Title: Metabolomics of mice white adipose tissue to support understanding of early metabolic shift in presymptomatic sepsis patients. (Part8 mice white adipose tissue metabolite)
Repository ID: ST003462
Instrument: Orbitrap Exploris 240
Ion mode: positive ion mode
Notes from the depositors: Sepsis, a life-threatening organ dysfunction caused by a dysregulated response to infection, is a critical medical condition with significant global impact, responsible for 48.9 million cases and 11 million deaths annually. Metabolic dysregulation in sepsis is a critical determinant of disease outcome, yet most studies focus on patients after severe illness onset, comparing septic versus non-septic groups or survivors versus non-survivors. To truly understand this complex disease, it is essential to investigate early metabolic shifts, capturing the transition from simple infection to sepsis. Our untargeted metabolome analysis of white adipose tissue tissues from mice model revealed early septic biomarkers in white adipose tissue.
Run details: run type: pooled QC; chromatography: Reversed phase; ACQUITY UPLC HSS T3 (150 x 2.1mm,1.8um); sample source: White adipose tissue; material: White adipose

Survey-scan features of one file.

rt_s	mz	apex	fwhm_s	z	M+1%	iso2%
360	86.096	6.1e5	3	-	-	-
360	381.225	2.9e5	3	-	-	-
360	225.121	2.9e5	3	-	-	-
360	870.427	2.1e5	3	2	79	-
360	434.780	1.7e5	3	-	-	-
360	233.149	1.7e5	3	-	-	-
360	462.238	1.6e5	2	-	-	-
360	766.455	1.4e5	3	-	-	-
360	670.774	1.3e5	3	-	-	-
360	503.830	1.2e5	3	-	-	-
360	671.024	1.2e5	3	-	-	-
360	643.359	9.4e4	3	-	-	-
360	114.066	9.3e4	55	-	-	-
360	670.900	8.9e4	3	-	-	-
360	128.107	8.3e4	67	-	-	-
360	118.979	8.1e4	90	-	-	-
360	89.060	6.4e5	4	-	-	-
360	538.810	5.0e5	3	2	46	-
360	261.131	4.0e5	3	-	-	-
360	177.112	3.1e5	3	-	-	-
360	362.759	2.8e5	2	-	-	-
360	766.599	1.7e5	4	-	-	-
360	476.624	1.6e5	3	3	76	-
360	685.616	1.3e5	3	-	-	-
360	670.649	1.0e5	3	-	-	-
360	685.364	9.9e4	3	2	125	-
360	195.113	9.3e4	3	-	-	-
360	269.095	9.2e4	3	-	-	-
360	774.376	8.5e4	4	2	91	-
360	242.175	7.0e4	3	-	-	-
361	247.129	6.5e5	3	-	-	-
361	523.805	4.5e5	3	-	-	-
361	375.767	1.8e5	3	-	-	-
361	402.212	1.5e5	3	-	-	-
361	178.134	1.5e5	3	-	-	-
362	584.206	6.6e5	3	-	-	-
362	351.243	4.4e5	3	3	59	-
362	302.207	1.7e5	3	-	-	-
362	490.269	1.2e5	3	2	48	-
362	373.245	1.0e5	3	-	-	-
362	648.689	1.0e5	2	3	73	-
362	263.684	7.2e4	7	-	-	-
362	274.176	2.1e5	3	-	-	-
362	142.159	1.1e5	3	-	-	-
363	410.227	3.9e5	3	-	-	-
363	313.186	3.5e5	4	1	14	-
363	771.154	2.9e5	3	-	-	-
363	292.201	2.1e5	3	-	-	-
363	330.212	1.5e5	5	-	-	-
363	208.133	1.4e5	6	-	-	-
363	553.298	1.0e5	3	2	53	-
364	253.118	7.6e5	3	-	-	-
364	295.165	5.2e5	3	1	17	-
364	822.736	3.4e5	2	3	134	-
364	617.554	2.1e5	3	-	-	-
364	770.904	2.0e5	3	2	119	-
364	616.356	1.8e5	4	3	116	-
364	347.145	1.3e5	3	-	-	-
365	705.847	8.3e5	3	2	71	-
365	606.877	5.2e5	3	2	77	-
365	470.900	4.8e5	3	3	84	-
365	404.920	3.6e5	3	3	72	-
365	135.102	3.4e5	7	-	-	-
365	469.277	2.3e5	3	-	-	-
365	617.303	1.3e5	3	-	-	-
365	244.154	9.8e4	3	-	-	-
365	171.114	9.3e4	3	-	-	-
365	152.128	7.8e4	7	-	-	-
365	442.266	7.3e4	4	-	-	-
365	302.219	6.9e5	3	-	-	-
365	423.001	6.3e5	3	2	40	-
365	280.129	5.7e5	3	-	-	-
365	423.252	5.2e5	2	-	-	-
365	571.286	4.2e5	3	2	55	-
365	434.780	3.7e5	4	-	-	-
365	500.259	2.5e5	3	-	-	-
365	157.083	2.1e5	6	-	-	-
365	328.160	1.9e5	3	-	-	-
365	844.996	9.4e4	3	-	-	-
365	371.229	9.4e4	3	-	-	-
365	679.357	8.4e4	3	-	-	-
365	648.011	7.7e4	4	-	-	-
365	109.065	7.5e4	7	-	-	-
366	609.848	4.4e5	3	2	61	-
366	494.273	3.0e5	3	-	-	-
366	714.680	2.9e5	3	3	135	-
366	350.217	2.1e5	3	-	-	-
366	740.295	1.2e5	3	-	-	-
366	407.265	1.1e5	3	-	-	-
366	740.439	1.1e5	3	-	-	-
366	740.153	8.7e4	3	-	-	-
367	294.145	4.3e5	3	-	-	-
367	388.254	2.8e5	3	-	-	-
367	359.265	2.7e5	3	-	-	-
367	223.117	2.4e5	42	-	-	-
367	332.218	2.2e5	3	-	-	-
367	690.380	1.4e5	4	2	75	-
367	203.091	1.1e5	3	-	-	-
367	588.986	1.0e5	3	-	-	-
367	863.677	1.0e5	3	-	-	-
